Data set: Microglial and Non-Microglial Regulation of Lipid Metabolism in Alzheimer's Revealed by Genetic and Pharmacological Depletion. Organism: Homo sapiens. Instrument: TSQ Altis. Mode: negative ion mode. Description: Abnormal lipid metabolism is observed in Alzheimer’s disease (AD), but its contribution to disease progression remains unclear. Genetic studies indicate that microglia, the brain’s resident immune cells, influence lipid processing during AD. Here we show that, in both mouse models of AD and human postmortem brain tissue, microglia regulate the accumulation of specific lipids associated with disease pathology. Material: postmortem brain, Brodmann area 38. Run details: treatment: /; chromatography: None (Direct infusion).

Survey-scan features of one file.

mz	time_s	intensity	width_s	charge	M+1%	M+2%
632.3	3	6.3e4	8	-	-	-
623.6	3	6.0e4	7	-	-	-
707.6	4	1.0e5	3	-	-	-
939.7	4	5.4e4	4	-	-	-
937.4	4	5.2e4	10	-	-	-
993.8	4	4.1e4	6	-	-	-
739.9	5	1.0e5	8	-	-	-
675.8	5	8.9e4	4	-	-	-
908.2	5	7.4e4	5	-	-	-
999.0	5	4.3e4	12	-	-	-
668.9	6	1.4e5	14	-	-	-
738.0	6	1.2e5	6	-	-	-
713.6	6	1.2e5	14	-	-	-
614.8	6	1.1e5	11	-	-	-
881.9	6	7.7e4	12	-	-	-
925.6	6	6.7e4	10	-	-	-
931.7	6	6.6e4	14	-	-	-
929.7	6	4.6e4	6	-	-	-
650.9	6	1.4e5	4	-	-	-
613.9	6	1.3e5	8	-	-	-
673.0	6	1.1e5	12	-	-	-
756.0	6	1.1e5	6	-	-	-
634.6	6	9.3e4	6	-	-	-
653.7	6	8.7e4	7	-	-	-
922.4	6	8.4e4	8	-	-	-
933.5	6	7.1e4	4	-	-	-
945.5	6	6.7e4	10	-	-	-
986.0	6	6.3e4	11	-	-	-
980.9	6	5.6e4	7	-	-	-
952.5	6	5.6e4	7	-	-	-
704.5	7	1.2e5	6	-	-	-
638.8	7	1.2e5	7	-	-	-
715.8	7	1.2e5	5	-	-	-
690.7	7	1.1e5	8	-	-	-
604.7	7	1.1e5	10	-	-	-
673.7	7	9.6e4	19	-	-	-
625.6	7	8.3e4	9	-	-	-
963.9	7	7.1e4	11	-	-	-
926.7	7	7.1e4	8	-	-	-
984.2	7	6.2e4	4	-	-	-
898.1	7	5.8e4	10	-	-	-
944.7	7	5.8e4	10	-	-	-
937.8	7	5.7e4	4	-	-	-
956.3	7	5.4e4	6	-	-	-
975.9	7	5.1e4	9	-	-	-
992.8	7	4.0e4	6	-	-	-
675.5	8	1.0e5	12	-	-	-
626.8	8	1.0e5	16	-	-	-
624.1	8	9.1e4	6	-	-	-
692.0	8	8.9e4	7	-	-	-
963.4	8	6.9e4	10	-	-	-
979.4	8	5.9e4	11	-	-	-
996.9	8	5.6e4	10	-	-	-
965.4	8	5.5e4	11	-	-	-
967.1	8	5.4e4	7	-	-	-
993.1	8	5.2e4	8	-	-	-
929.3	8	4.4e4	4	-	-	-
995.1	8	3.4e4	7	-	-	-
757.6	9	2.5e5	10	-	-	-
919.4	9	1.1e5	3	-	-	-
624.9	9	9.8e4	16	-	-	-
662.6	9	9.8e4	11	-	-	-
915.7	9	8.9e4	11	-	-	-
980.3	9	8.4e4	8	-	-	-
713.1	9	7.8e4	7	-	-	-
939.5	9	7.2e4	6	-	-	-
948.9	9	7.0e4	6	-	-	-
871.0	9	7.0e4	7	-	-	-
913.4	9	6.8e4	6	-	-	-
991.2	9	6.8e4	10	-	-	-
734.0	9	6.4e4	10	-	-	-
946.3	9	5.8e4	15	-	-	-
968.6	9	5.7e4	16	-	-	-
999.5	9	4.5e4	6	-	-	-
711.6	10	1.5e5	16	-	-	-
607.3	10	1.0e5	10	-	-	-
623.1	10	9.6e4	8	-	-	-
660.2	10	9.2e4	10	-	-	-
627.6	10	9.1e4	11	-	-	-
637.1	10	9.1e4	26	-	-	-
970.9	10	7.4e4	4	-	-	-
955.8	10	7.4e4	10	-	-	-
954.4	10	6.3e4	14	-	-	-
923.2	10	5.5e4	9	-	-	-
925.2	10	3.7e4	7	-	-	-
815.3	10	1.3e5	7	-	-	-
674.7	10	1.1e5	18	-	-	-
613.6	10	1.0e5	12	-	-	-
607.8	10	9.9e4	15	-	-	-
654.5	10	8.9e4	13	-	-	-
928.1	10	5.9e4	11	-	-	-
645.1	11	1.1e5	20	-	-	-
635.0	11	8.5e4	23	-	-	-
647.3	11	8.4e4	7	-	-	-
650.2	11	7.3e4	10	-	-	-
830.2	11	7.3e4	8	-	-	-
972.4	11	4.8e4	6	-	-	-
676.2	12	1.0e5	10	-	-	-
800.9	12	7.8e4	7	-	-	-
987.7	13	7.4e4	3	-	-	-
642.0	13	7.3e4	11	-	-	-
943.9	13	4.9e4	5	-	-	-
655.3	14	6.9e4	6	-	-	-
961.2	14	3.4e4	3	1	88	-
659.6	14	1.2e5	22	-	-	-
656.3	14	8.9e4	22	-	-	-
606.9	14	8.7e4	11	-	-	-
733.6	14	6.1e4	5	-	-	-
675.0	15	7.9e4	9	-	-	-
974.9	15	6.5e4	6	-	-	-
993.1	15	5.6e4	14	-	-	-
953.6	15	4.5e4	10	-	-	-
663.6	16	8.2e4	6	-	-	-
734.5	16	7.5e4	6	-	-	-
967.3	16	4.1e4	4	-	-	-
672.6	17	1.5e5	4	-	-	-
697.5	17	1.1e5	6	-	-	-
613.1	17	9.9e4	9	-	-	-
913.6	17	8.1e4	10	-	-	-
657.9	17	8.1e4	5	-	-	-
627.4	17	8.1e4	8	-	-	-
643.9	17	7.2e4	14	-	-	-
956.8	17	6.4e4	6	-	-	-
936.5	17	6.4e4	18	-	-	-
643.2	17	5.2e4	15	-	-	-
943.1	17	4.0e4	6	-	-	-
737.0	18	1.7e5	10	-	-	-
646.7	18	1.2e5	14	-	-	-
631.9	18	9.1e4	14	-	-	-
619.0	18	8.9e4	16	-	-	-
973.3	18	5.5e4	6	-	-	-
993.9	18	4.3e4	7	-	-	-
605.2	18	8.5e4	16	-	-	-
641.1	18	8.5e4	33	-	-	-
654.0	18	8.0e4	7	-	-	-
634.6	18	7.1e4	6	-	-	-
626.1	18	6.3e4	18	-	-	-
667.9	18	5.4e4	8	-	-	-
922.8	18	5.1e4	10	-	-	-
969.1	18	4.1e4	9	-	-	-
939.2	18	3.9e4	6	-	-	-
986.5	18	3.4e4	14	-	-	-
676.5	19	7.9e4	5	-	-	-
661.4	19	7.2e4	20	-	-	-
625.6	19	5.5e4	12	-	-	-
937.0	19	5.1e4	8	-	-	-
925.5	19	4.6e4	9	-	-	-
901.1	19	4.3e4	6	-	-	-
707.7	19	3.8e4	5	-	-	-
990.3	20	6.6e4	4	1	67	-
965.8	20	4.3e4	10	-	-	-
997.3	20	4.2e4	6	-	-	-
963.0	20	3.6e4	5	-	-	-
922.6	21	6.8e4	20	-	-	-
875.3	21	6.8e4	6	-	-	-
642.5	21	6.7e4	8	-	-	-
915.3	21	5.4e4	16	-	-	-
948.9	21	3.9e4	25	-	-	-
735.9	22	9.5e4	13	-	-	-
673.3	22	8.9e4	20	-	-	-
898.8	22	7.5e4	11	-	-	-
638.6	22	6.2e4	13	-	-	-
697.8	22	5.6e4	6	-	-	-
921.3	22	4.9e4	9	-	-	-
984.0	22	4.0e4	5	-	-	-
629.6	22	8.6e4	30	-	-	-
719.9	22	8.0e4	7	-	-	-
668.3	22	7.0e4	14	-	-	-
636.7	22	5.8e4	9	-	-	-
987.3	22	4.7e4	19	-	-	-
615.4	23	6.8e4	15	-	-	-
706.1	23	6.6e4	18	-	-	-
627.9	23	6.5e4	7	-	-	-
941.4	23	5.7e4	7	-	-	-
953.2	23	5.3e4	10	-	-	-
938.7	23	5.0e4	11	-	-	-
940.5	23	4.4e4	10	-	-	-
677.0	24	8.2e4	3	-	-	-
641.9	24	6.4e4	12	-	-	-
610.5	24	5.8e4	25	-	-	-
611.5	24	5.6e4	7	-	-	-
955.0	24	5.3e4	19	-	-	-
949.6	24	5.0e4	8	-	-	-
964.3	24	3.6e4	10	-	-	-
912.9	25	6.9e4	6	-	-	-
639.4	25	6.9e4	18	-	-	-
978.5	25	5.6e4	7	-	-	-
998.7	25	4.4e4	6	-	-	-
976.4	25	4.3e4	9	-	-	-
966.5	25	3.5e4	12	-	-	-
627.1	26	8.1e4	7	-	-	-
960.8	26	5.0e4	9	-	-	-
872.2	26	8.5e4	6	-	-	-
882.8	26	8.2e4	6	-	-	-
734.2	27	6.9e4	20	-	-	-
931.5	27	6.0e4	18	-	-	-
645.5	27	6.0e4	8	-	-	-
901.4	27	5.7e4	7	-	-	-
926.2	27	3.8e4	6	-	-	-
967.8	27	3.6e4	11	-	-	-
